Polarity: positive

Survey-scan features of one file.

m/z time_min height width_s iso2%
159.963 4.74 1.5e1 8 -
735.906 4.74 1.3e1 4 -
655.187 4.74 4.5e1 4 -
158.002 4.74 1.5e1 6 -
112.962 4.75 1.4e1 7 -
479.119 4.77 2.9e1 3 -
110.018 4.78 1.7e1 21 -
169.980 4.78 1.3e1 4 -
141.958 4.79 4.7e1 14 -
112.017 4.79 2.2e1 7 -
113.964 4.80 6.8e1 43 -
159.968 4.80 1.4e1 5 -
207.062 4.81 2.9e1 3 -
758.020 4.82 1.9e1 3 -
857.141 4.84 2.8e1 3 -
855.137 4.85 7.3e1 3 -
147.044 4.85 5.8e1 4 -
833.208 4.85 4.1e1 4 -
679.092 4.85 3.3e1 4 -
112.957 4.85 1.6e1 13 -
795.133 4.85 5.4e1 3 -
763.177 4.86 3.9e1 4 -
802.682 4.86 2.0e1 4 -
798.174 4.87 3.8e1 4 -
1565.342 4.87 2.5e1 3 -
405.075 4.87 1.8e1 3 -
1566.318 4.87 1.5e1 2 -
1543.432 4.87 1.4e1 4 -
1542.396 4.88 3.6e1 3 -
824.639 4.88 1.6e1 6 -
779.164 4.88 1.5e1 3 -
648.079 4.89 3.8e1 5 -
649.086 4.89 3.5e1 4 -
414.081 4.90 2.8e1 3 -
708.085 4.90 1.7e1 3 -
169.971 4.92 1.4e1 5 -
145.930 4.93 1.9e1 6 -
207.064 4.95 5.3e1 3 -
141.958 4.95 4.9e1 6 -
114.974 4.95 1.5e1 4 -
